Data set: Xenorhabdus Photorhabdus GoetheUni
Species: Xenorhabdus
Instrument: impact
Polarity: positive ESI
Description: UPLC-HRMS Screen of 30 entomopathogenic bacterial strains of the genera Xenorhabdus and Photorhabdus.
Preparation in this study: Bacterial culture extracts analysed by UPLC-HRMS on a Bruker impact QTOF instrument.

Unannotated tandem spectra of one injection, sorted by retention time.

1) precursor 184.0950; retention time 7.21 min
<pre>
    96.937(192)
    97.967(1000)
    100.929(355)
    103.053(171)
    113.962(359)
    115.056(224)
    116.053(135)
    117.977(224)
    118.964(473)
    120.909(135)
    121.968(151)
    126.967(510)
    127.975(237)
    128.937(469)
    128.960(220)
    129.962(208)
    144.919(200)
    145.930(151)
    145.997(147)
    160.074(176)
    166.985(159)
    174.981(139)
</pre>

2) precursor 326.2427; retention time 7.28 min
<pre>
    95.082(337)
    100.075(410)
    105.068(430)
    129.102(763)
    130.061(285)
    139.083(297)
    144.079(1000)
    159.043(650)
    167.061(365)
    184.049(293)
    185.052(329)
    185.165(466)
    202.061(265)
    209.068(337)
    214.123(285)
    215.106(683)
    217.133(285)
    232.133(277)
    241.127(245)
    258.154(253)
    283.189(285)
    298.138(333)
</pre>

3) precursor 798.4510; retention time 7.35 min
<pre>
    120.078(50)
    126.055(30)
    199.122(374)
    200.127(32)
    217.133(58)
    244.129(43)
    245.128(74)
    279.170(72)
    298.190(983)
    299.193(187)
    326.186(504)
    327.188(73)
    360.193(64)
    376.223(183)
    473.275(1000)
    474.279(261)
    475.284(46)
    798.454(604)
</pre>

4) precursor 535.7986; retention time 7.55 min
<pre>
    102.066(86)
    112.084(77)
    116.069(169)
    124.079(52)
    129.100(69)
    133.085(223)
    167.082(52)
    175.097(54)
    177.115(57)
    212.104(86)
    229.154(1000)
    230.159(121)
    302.178(113)
    309.145(79)
    343.194(57)
    364.699(63)
    399.711(54)
    422.221(83)
    431.220(68)
    448.245(74)
    490.262(142)
    527.782(65)
</pre>

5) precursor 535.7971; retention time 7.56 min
<pre>
    100.072(50)
    102.066(58)
    116.070(62)
    133.085(198)
    142.096(48)
    155.116(49)
    167.080(76)
    212.102(92)
    229.155(1000)
    230.154(107)
    302.178(126)
    309.143(81)
    399.210(53)
    421.723(85)
    431.218(98)
    448.235(77)
    449.238(88)
    473.239(60)
    490.267(124)
    491.268(52)
    527.289(104)
    527.793(61)
</pre>

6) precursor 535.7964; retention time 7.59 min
<pre>
    102.066(124)
    116.070(98)
    131.086(63)
    133.085(179)
    146.091(66)
    153.101(69)
    173.117(56)
    183.144(75)
    191.128(54)
    229.155(1000)
    230.158(169)
    250.142(73)
    302.176(84)
    302.683(58)
    309.144(162)
    421.726(158)
    431.217(121)
    447.742(110)
    473.240(96)
    490.267(165)
    527.283(147)
    527.789(59)
</pre>

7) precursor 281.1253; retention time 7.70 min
<pre>
    97.061(62)
    103.052(188)
    105.068(51)
    117.068(100)
    118.064(67)
    120.079(169)
    121.082(48)
    130.064(136)
    134.093(53)
    144.079(960)
    145.083(1000)
    146.088(114)
    154.063(40)
    154.073(40)
    155.059(44)
    164.093(395)
    165.095(66)
    200.040(62)
    201.046(72)
    227.050(43)
    279.089(63)
    281.123(122)
</pre>

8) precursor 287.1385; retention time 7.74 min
<pre>
    105.069(89)
    110.070(54)
    114.089(111)
    118.064(474)
    130.064(429)
    131.068(88)
    134.094(127)
    135.026(51)
    137.980(50)
    142.085(281)
    144.080(1000)
    145.083(157)
    148.074(97)
    153.036(69)
    157.076(292)
    158.061(225)
    158.081(61)
    159.096(48)
    175.087(147)
    188.070(55)
    200.998(48)
    235.995(49)
</pre>

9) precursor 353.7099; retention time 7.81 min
<pre>
    98.059(269)
    127.110(896)
    133.063(259)
    149.059(453)
    155.058(323)
    156.115(368)
    158.080(408)
    159.043(547)
    169.108(378)
    185.092(592)
    185.119(259)
    186.090(254)
    191.033(274)
    196.121(358)
    210.089(308)
    215.106(756)
    216.105(398)
    232.134(1000)
    232.153(323)
    269.124(343)
    271.715(358)
    297.120(313)
</pre>

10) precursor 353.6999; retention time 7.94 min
<pre>
    103.053(79)
    112.075(64)
    115.053(65)
    117.069(68)
    130.064(143)
    142.096(117)
    144.080(1000)
    145.083(116)
    149.059(112)
    154.097(71)
    158.081(67)
    159.043(381)
    172.108(81)
    173.060(74)
    197.097(74)
    200.102(78)
    215.107(328)
    217.127(87)
    225.124(136)
    232.133(204)
    233.118(78)
    250.141(81)
</pre>

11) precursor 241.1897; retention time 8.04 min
<pre>
    95.047(429)
    95.083(1000)
    96.082(500)
    97.101(755)
    98.058(623)
    99.066(449)
    99.115(510)
    103.053(429)
    105.070(408)
    112.024(439)
    113.961(459)
    114.089(449)
    117.090(459)
    120.076(531)
    130.064(735)
    130.965(459)
    141.981(419)
    144.081(847)
    154.074(939)
    168.925(500)
    190.869(500)
    206.083(408)
</pre>

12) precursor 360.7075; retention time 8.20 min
<pre>
    142.095(71)
    144.080(1000)
    145.082(90)
    158.081(57)
    159.044(189)
    161.109(51)
    172.108(93)
    190.118(58)
    197.096(43)
    200.103(95)
    215.106(330)
    216.112(45)
    217.129(154)
    225.123(396)
    232.132(150)
    233.117(86)
    241.156(47)
    250.144(78)
    267.160(95)
    272.175(205)
    300.204(43)
    360.708(647)
</pre>

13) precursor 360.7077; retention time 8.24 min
<pre>
    142.095(79)
    144.080(872)
    145.083(107)
    159.044(143)
    159.091(56)
    161.107(65)
    172.108(77)
    197.096(46)
    199.118(51)
    200.103(64)
    215.106(333)
    216.112(64)
    217.129(110)
    225.123(400)
    232.133(158)
    233.116(104)
    250.143(79)
    267.161(97)
    272.175(244)
    273.176(49)
    300.202(47)
    360.708(1000)
</pre>

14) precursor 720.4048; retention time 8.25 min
<pre>
    100.074(27)
    102.066(98)
    103.074(27)
    109.074(37)
    117.089(31)
    124.079(67)
    129.089(35)
    131.088(49)
    133.084(140)
    142.095(50)
    146.093(31)
    168.105(28)
    173.118(25)
    175.114(33)
    177.112(70)
    190.121(29)
    250.143(45)
    385.269(49)
    449.239(34)
    473.263(50)
    661.360(24)
    720.407(1000)
</pre>

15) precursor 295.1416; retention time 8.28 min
<pre>
    95.082(60)
    103.052(37)
    112.075(40)
    114.967(38)
    117.068(95)
    118.074(36)
    142.066(36)
    143.071(136)
    144.079(965)
    145.083(1000)
    146.086(123)
    182.031(49)
    186.025(36)
    196.993(60)
    200.160(43)
    204.009(36)
    204.984(37)
    209.035(56)
    225.875(36)
    227.048(89)
    230.875(41)
    295.141(195)
</pre>

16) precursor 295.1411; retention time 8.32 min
<pre>
    115.053(35)
    117.068(47)
    130.063(49)
    143.071(45)
    144.079(973)
    145.083(1000)
    146.087(76)
    295.142(228)
</pre>

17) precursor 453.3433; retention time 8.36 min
<pre>
    130.071(153)
    143.072(755)
    144.080(252)
    146.060(142)
    171.149(150)
    181.063(142)
    185.079(1000)
    195.151(266)
    221.139(150)
    227.174(150)
    231.009(168)
    239.026(142)
    252.076(186)
    292.214(146)
    293.027(150)
    294.129(142)
    295.142(493)
    307.099(146)
    348.939(186)
    410.783(164)
    449.250(248)
    450.252(182)
</pre>

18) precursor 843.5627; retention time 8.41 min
<pre>
    102.066(37)
    103.074(36)
    119.084(90)
    133.085(106)
    177.111(71)
    275.164(31)
    295.140(44)
    411.296(43)
    415.208(35)
    433.279(1000)
    434.281(256)
    435.288(43)
    437.193(60)
</pre>

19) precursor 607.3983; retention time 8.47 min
<pre>
    102.066(349)
    103.074(143)
    109.074(239)
    117.089(112)
    124.079(428)
    129.090(133)
    131.087(284)
    133.084(1000)
    138.095(110)
    146.092(260)
    147.100(93)
    153.100(141)
    168.107(105)
    173.098(83)
    173.116(80)
    175.115(140)
    177.112(410)
    191.127(104)
    219.140(85)
    221.139(77)
    235.153(76)
    283.180(80)
</pre>

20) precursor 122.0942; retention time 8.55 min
<pre>
    99.946(1000)
    103.049(233)
    109.941(335)
    117.959(180)
    118.083(151)
    118.107(223)
    120.081(141)
</pre>

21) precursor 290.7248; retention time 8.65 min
<pre>
    100.110(635)
    106.084(45)
    107.099(78)
    114.089(1000)
    115.093(73)
    142.085(964)
    143.089(95)
    144.080(160)
    164.146(150)
    196.133(229)
    199.180(34)
    210.149(68)
    227.175(51)
    234.181(54)
    255.171(289)
    256.172(69)
    288.290(129)
</pre>

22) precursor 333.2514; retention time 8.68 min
<pre>
    97.098(275)
    107.966(362)
    114.090(395)
    120.077(193)
    127.041(211)
    142.085(303)
    145.154(303)
    149.104(197)
    166.943(179)
    174.054(1000)
    175.148(188)
    184.135(312)
    188.026(257)
    206.079(248)
    212.128(362)
    213.134(257)
    220.169(225)
    242.916(206)
    243.119(174)
    250.858(179)
    256.054(183)
    326.244(326)
</pre>

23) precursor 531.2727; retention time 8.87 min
<pre>
    101.058(158)
    102.066(165)
    103.074(114)
    109.074(136)
    119.083(240)
    124.080(212)
    130.085(239)
    131.087(127)
    133.084(603)
    144.078(180)
    146.095(171)
    147.100(151)
    153.100(139)
    177.112(300)
    191.126(130)
    198.094(98)
    215.120(242)
    216.104(182)
    262.111(457)
    299.177(112)
    345.184(1000)
    346.186(142)
</pre>

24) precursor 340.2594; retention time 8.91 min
<pre>
    100.110(894)
    101.111(162)
    114.090(200)
    137.070(74)
    142.084(241)
    157.137(531)
    159.093(79)
    190.157(78)
    196.136(102)
    199.179(223)
    203.106(73)
    227.176(1000)
    228.177(127)
    233.139(78)
    255.169(132)
    283.717(541)
    284.218(178)
    296.098(94)
    301.045(84)
    309.214(76)
    337.240(94)
    340.258(635)
</pre>

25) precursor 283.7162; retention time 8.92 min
<pre>
    100.110(339)
    103.051(166)
    107.083(1000)
    109.100(163)
    115.055(227)
    129.051(195)
    130.064(160)
    135.080(275)
    135.967(144)
    142.061(211)
    142.086(185)
    158.060(176)
    162.049(144)
    167.991(233)
    168.071(224)
    173.956(147)
    177.910(160)
    199.861(147)
    201.970(150)
    208.088(204)
    263.075(150)
    270.279(204)
</pre>

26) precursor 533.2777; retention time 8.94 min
<pre>
    101.059(97)
    102.066(243)
    103.074(150)
    109.074(124)
    119.084(261)
    124.080(252)
    129.090(151)
    131.087(225)
    131.105(67)
    133.085(1000)
    134.087(78)
    146.093(156)
    147.100(106)
    153.101(98)
    168.109(67)
    173.098(76)
    177.112(424)
    191.128(77)
    221.138(87)
    263.131(68)
    345.185(182)
    533.280(144)
</pre>

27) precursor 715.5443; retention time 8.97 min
<pre>
    102.066(213)
    103.074(166)
    109.074(144)
    114.090(427)
    128.105(372)
    129.090(148)
    133.084(758)
    142.085(910)
    147.100(173)
    153.101(161)
    156.101(1000)
    177.111(363)
    196.134(140)
    255.207(171)
    269.184(322)
    354.273(184)
    368.289(499)
    369.295(143)
    467.357(186)
    481.373(451)
    482.376(226)
    594.459(196)
</pre>

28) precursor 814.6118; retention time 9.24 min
<pre>
    100.110(32)
    114.090(400)
    133.085(36)
    142.085(1000)
    143.088(70)
    196.133(128)
    241.190(136)
    255.170(273)
    256.174(51)
    340.260(43)
    354.275(317)
    355.278(60)
    467.359(275)
    468.360(70)
    580.442(120)
    581.445(77)
    693.530(39)
</pre>

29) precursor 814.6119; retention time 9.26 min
<pre>
    100.110(32)
    114.090(352)
    142.085(1000)
    143.088(78)
    196.133(128)
    241.191(138)
    255.170(301)
    256.173(44)
    340.259(44)
    354.275(347)
    355.278(77)
    467.359(313)
    468.362(88)
    580.442(156)
    581.446(56)
    693.527(42)
</pre>

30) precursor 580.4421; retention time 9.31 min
<pre>
    101.060(111)
    102.065(264)
    103.074(224)
    109.074(204)
    114.090(327)
    117.089(112)
    124.079(191)
    131.069(89)
    131.087(280)
    133.085(666)
    138.095(92)
    142.085(1000)
    146.093(204)
    147.100(188)
    177.112(464)
    191.129(102)
    196.133(307)
    221.139(87)
    241.191(82)
    255.169(113)
    354.274(219)
    580.442(252)
</pre>

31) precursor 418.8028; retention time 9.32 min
<pre>
    100.110(552)
    107.084(80)
    114.089(202)
    118.071(33)
    119.084(1000)
    120.088(183)
    133.063(52)
    135.080(128)
    136.082(47)
    142.086(163)
    149.022(251)
    150.026(58)
</pre>

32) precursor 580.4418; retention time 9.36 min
<pre>
    101.058(203)
    102.066(280)
    103.073(142)
    114.090(454)
    124.079(148)
    127.073(118)
    129.089(151)
    131.089(315)
    133.084(1000)
    138.095(160)
    142.085(350)
    146.092(222)
    147.101(260)
    153.103(104)
    157.082(142)
    173.099(105)
    177.112(515)
    191.129(144)
    196.133(180)
    221.141(125)
    239.139(109)
    354.271(110)
</pre>

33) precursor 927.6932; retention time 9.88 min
<pre>
    114.090(362)
    142.085(1000)
    143.088(69)
    196.133(197)
    227.175(36)
    241.190(195)
    242.192(34)
    255.170(271)
    256.173(60)
    340.259(37)
    354.275(460)
    355.278(99)
    467.358(400)
    468.362(112)
    580.443(229)
    581.444(84)
    693.526(151)
    694.532(62)
    806.605(42)
</pre>

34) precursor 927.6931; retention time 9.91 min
<pre>
    114.090(263)
    142.085(1000)
    143.088(76)
    196.133(102)
    241.190(192)
    255.170(272)
    256.174(36)
    340.260(37)
    354.275(461)
    355.279(97)
    453.341(30)
    467.359(379)
    468.361(88)
    580.443(260)
    581.445(93)
    693.528(121)
    694.526(44)
    806.611(43)
</pre>

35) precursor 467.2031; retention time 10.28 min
<pre>
    119.086(78)
    120.080(64)
    121.061(70)
    133.084(96)
    146.092(88)
    162.011(61)
    195.120(61)
    198.962(240)
    200.949(66)
    202.960(64)
    220.935(64)
    227.200(71)
    234.077(78)
    242.955(179)
    257.111(69)
    283.176(152)
    311.089(189)
    325.988(62)
    355.082(244)
    385.292(1000)
    386.293(218)
    467.206(280)
</pre>

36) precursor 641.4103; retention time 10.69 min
<pre>
    142.121(583)
    170.117(602)
    199.180(194)
    227.176(144)
    283.201(1000)
    284.204(195)
    310.211(176)
    357.212(125)
    396.284(388)
    397.288(153)
    479.322(160)
    500.817(97)
    545.866(242)
    546.366(182)
    556.856(804)
    557.357(319)
    557.861(182)
    578.394(106)
    630.421(331)
    630.921(300)
    631.426(97)
    641.409(263)
</pre>

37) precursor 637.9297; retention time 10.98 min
<pre>
    133.085(145)
    140.069(141)
    143.082(134)
    156.137(657)
    169.098(196)
    184.133(1000)
    185.136(144)
    199.181(187)
    215.139(313)
    226.953(144)
    227.176(140)
    240.133(129)
    286.177(494)
    297.216(811)
    298.215(193)
    310.213(416)
    324.192(117)
    357.211(145)
    410.301(167)
    470.298(198)
    545.868(272)
    583.381(202)
</pre>

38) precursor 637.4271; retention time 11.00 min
<pre>
    156.137(550)
    184.133(868)
    199.180(154)
    227.174(140)
    286.174(246)
    297.217(1000)
    298.219(173)
    310.212(158)
    357.215(157)
    382.308(86)
    410.300(426)
    411.303(126)
    470.297(106)
    489.325(99)
    493.339(143)
    545.866(526)
    546.368(319)
    546.869(119)
    580.886(108)
    583.381(191)
    592.406(174)
    637.430(497)
</pre>

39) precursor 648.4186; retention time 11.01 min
<pre>
    156.137(961)
    184.133(1000)
    185.132(118)
    199.179(133)
    226.949(114)
    227.174(98)
    286.177(175)
    287.178(151)
    297.217(783)
    298.221(204)
    310.210(117)
    357.208(102)
    410.299(281)
    486.317(90)
    508.349(89)
    545.864(256)
    546.371(103)
    556.855(277)
    557.358(349)
    557.861(129)
    592.410(87)
    648.419(96)
</pre>

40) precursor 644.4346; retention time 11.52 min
<pre>
    133.084(165)
    143.080(285)
    152.071(140)
    170.153(722)
    171.153(220)
    177.111(123)
    197.126(125)
    198.149(1000)
    199.150(143)
    199.181(200)
    215.140(332)
    226.952(251)
    282.180(163)
    286.177(180)
    310.213(202)
    311.233(618)
    357.213(257)
    369.215(134)
    439.802(137)
    470.299(130)
    545.864(202)
    583.373(121)
</pre>

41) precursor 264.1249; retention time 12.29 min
<pre>
    98.964(161)
    99.060(472)
    102.093(222)
    103.046(167)
    104.051(194)
    118.921(222)
    120.079(522)
    122.060(517)
    128.060(244)
    128.952(406)
    129.069(194)
    129.985(617)
    132.983(178)
    146.058(200)
    156.077(322)
    163.145(189)
    175.875(178)
    183.091(1000)
    196.962(161)
    230.189(317)
    251.220(189)
    261.131(317)
</pre>

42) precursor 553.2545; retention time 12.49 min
<pre>
    107.966(13)
    119.084(352)
    120.087(171)
    121.094(12)
    133.064(65)
    134.065(16)
    158.964(11)
    263.127(50)
    264.129(33)
    265.133(20)
    398.201(12)
    419.182(51)
    420.190(24)
    532.276(21)
    533.287(14)
    553.255(1000)
</pre>

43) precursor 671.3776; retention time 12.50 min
<pre>
    98.069(46)
    112.085(208)
    119.084(193)
    133.063(33)
    141.112(1000)
    142.114(44)
    263.127(44)
    267.121(53)
    323.185(57)
    531.273(132)
    532.279(42)
</pre>

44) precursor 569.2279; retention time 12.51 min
<pre>
    106.949(32)
    107.965(39)
    120.986(32)
    129.986(37)
    133.085(157)
    141.108(37)
    158.965(247)
    226.951(396)
    282.300(32)
    287.188(60)
    289.161(39)
    301.209(40)
    313.198(32)
    323.902(36)
    362.920(33)
    371.226(60)
    381.125(34)
    409.211(38)
    421.144(35)
    478.174(53)
    565.303(44)
    569.229(1000)
</pre>

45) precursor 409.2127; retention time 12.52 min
<pre>
    99.114(142)
    100.109(235)
    106.073(178)
    107.973(107)
    109.096(126)
    110.068(112)
    118.074(131)
    133.085(517)
    134.096(1000)
    135.095(158)
    141.113(164)
    147.116(115)
    155.099(107)
    162.091(754)
    190.086(186)
    195.121(443)
    203.143(153)
    283.182(333)
    284.188(109)
    353.267(208)
    364.109(112)
    409.215(221)
</pre>

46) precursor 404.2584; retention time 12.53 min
<pre>
    95.084(32)
    105.067(35)
    133.084(37)
    195.122(45)
    311.293(1000)
    312.297(397)
    313.301(67)
    400.375(116)
    401.381(109)
</pre>

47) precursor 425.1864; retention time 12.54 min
<pre>
    109.100(385)
    121.028(179)
    127.072(248)
    127.106(171)
    127.992(197)
    129.943(184)
    133.086(231)
    176.964(222)
    187.977(321)
    205.986(209)
    207.041(239)
    239.148(256)
    253.089(205)
    301.216(282)
    306.166(201)
    309.181(179)
    311.291(192)
    339.212(167)
    353.263(1000)
    354.276(508)
    355.275(205)
    414.146(184)
</pre>

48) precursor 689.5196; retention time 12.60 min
<pre>
    239.236(62)
    313.273(81)
    353.265(671)
    354.269(1000)
    355.271(562)
    356.274(79)
    359.244(191)
    359.746(85)
    360.243(83)
    360.745(36)
    524.383(54)
    524.885(38)
    525.382(34)
</pre>

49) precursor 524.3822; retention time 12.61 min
<pre>
    95.084(103)
    109.099(90)
    239.236(345)
    240.129(130)
    241.127(71)
    313.273(519)
    314.277(95)
    327.200(150)
    357.748(108)
    358.745(70)
    359.244(1000)
    359.746(430)
    360.244(387)
    360.742(216)
    361.243(137)
    387.201(129)
    405.213(151)
    406.218(75)
    407.213(109)
    461.241(79)
    479.251(242)
    481.249(95)
</pre>

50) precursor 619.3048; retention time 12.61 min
<pre>
    133.085(87)
    167.115(53)
    187.779(52)
    227.174(46)
    255.226(71)
    265.964(46)
    285.285(53)
    288.196(52)
    293.090(41)
    300.904(40)
    314.281(50)
    318.926(51)
    341.300(40)
    353.267(199)
    355.287(42)
    428.129(52)
    483.115(42)
    485.231(75)
    549.225(51)
    550.235(48)
    617.416(70)
    619.308(1000)
</pre>

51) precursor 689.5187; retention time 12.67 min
<pre>
    119.085(151)
    133.063(120)
    158.966(190)
    226.951(792)
    235.134(104)
    287.196(170)
    295.116(191)
    313.266(118)
    314.282(131)
    353.267(1000)
    354.268(984)
    355.076(147)
    355.271(917)
    356.278(159)
    359.249(267)
    359.747(201)
    362.929(154)
    524.881(169)
    525.389(136)
    525.885(128)
    539.016(152)
    541.314(227)
</pre>

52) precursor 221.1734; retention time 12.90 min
<pre>
    95.084(394)
    95.104(177)
    96.935(1000)
    97.942(249)
    100.075(149)
    105.067(154)
    107.084(303)
    114.946(507)
    119.047(208)
    119.084(177)
    122.091(195)
    126.966(158)
    128.952(163)
    131.084(366)
    137.960(204)
    139.956(163)
    141.920(177)
    155.974(163)
    159.947(430)
    165.061(149)
    166.971(195)
    173.136(308)
</pre>

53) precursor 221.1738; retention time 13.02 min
<pre>
    95.082(121)
    96.936(1000)
    100.927(148)
    105.068(163)
    107.084(471)
    109.101(136)
    109.968(179)
    114.945(599)
    119.046(136)
    121.098(202)
    131.082(226)
    137.963(296)
    138.969(144)
    141.934(529)
    147.115(156)
    155.087(117)
    155.974(358)
    156.974(152)
    159.050(187)
    164.090(198)
    176.060(125)
    177.971(121)
</pre>

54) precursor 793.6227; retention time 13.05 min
<pre>
    150.088(71)
    164.105(56)
    178.120(61)
    179.126(36)
    192.135(53)
    206.151(142)
    220.167(126)
    221.174(1000)
    222.178(138)
    249.170(43)
    250.177(800)
    251.181(126)
    266.172(275)
    294.168(69)
    362.302(96)
    408.308(112)
</pre>

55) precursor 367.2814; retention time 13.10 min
<pre>
    95.082(166)
    97.100(145)
    107.968(199)
    121.063(212)
    132.100(291)
    142.076(266)
    158.963(158)
    159.967(187)
    162.906(145)
    184.890(531)
    191.176(187)
    199.978(162)
    218.972(154)
    227.956(149)
    255.082(365)
    266.992(158)
    285.012(158)
    321.119(261)
    352.342(162)
    354.363(162)
    365.333(158)
    367.283(1000)
</pre>

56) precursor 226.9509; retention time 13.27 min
<pre>
    95.082(258)
    96.936(1000)
    97.083(242)
    97.943(868)
    99.967(286)
    110.968(220)
    113.940(291)
    114.945(698)
    115.951(324)
    116.968(406)
    117.054(445)
    124.944(434)
    125.068(472)
    126.966(505)
    127.973(209)
    135.941(236)
    137.963(879)
    155.975(852)
    160.113(225)
    165.055(324)
    182.101(225)
    215.113(220)
</pre>

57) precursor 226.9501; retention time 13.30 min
<pre>
    95.047(148)
    96.935(1000)
    98.943(165)
    104.954(169)
    107.949(203)
    109.960(161)
    111.984(186)
    117.053(182)
    117.957(153)
    117.975(157)
    118.063(254)
    124.944(220)
    126.964(407)
    128.925(246)
    132.043(233)
    141.935(771)
    144.077(157)
    149.130(182)
    153.959(157)
    159.104(153)
    159.945(246)
    169.958(161)
</pre>

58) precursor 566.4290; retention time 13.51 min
<pre>
    109.098(59)
    158.963(73)
    226.952(670)
    241.021(67)
    254.144(311)
    255.145(79)
    267.269(81)
    310.915(46)
    362.925(187)
    378.236(46)
    387.275(1000)
    387.776(374)
    388.275(406)
    388.779(235)
    389.273(193)
    430.916(96)
    433.249(44)
    489.259(46)
    489.284(55)
    491.265(43)
    507.287(76)
    562.355(55)
</pre>

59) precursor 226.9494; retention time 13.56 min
<pre>
    96.935(548)
    97.943(272)
    102.939(221)
    109.968(203)
    112.942(189)
    113.941(166)
    114.945(645)
    117.057(286)
    119.048(194)
    126.965(415)
    127.976(184)
    130.064(184)
    132.956(484)
    135.103(249)
    135.968(212)
    137.961(1000)
    139.987(240)
    140.975(180)
    141.936(249)
    142.952(184)
    155.976(304)
    159.948(221)
</pre>

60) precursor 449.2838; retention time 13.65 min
<pre>
    95.083(65)
    103.075(96)
    107.067(53)
    124.119(65)
    133.081(141)
    133.103(82)
    138.020(68)
    146.036(87)
    149.025(57)
    239.160(55)
    245.117(60)
    253.083(53)
    277.263(120)
    297.274(60)
    329.244(158)
    341.304(73)
    381.298(1000)
    382.297(133)
    414.333(62)
    417.327(55)
    445.450(258)
    446.451(286)
</pre>
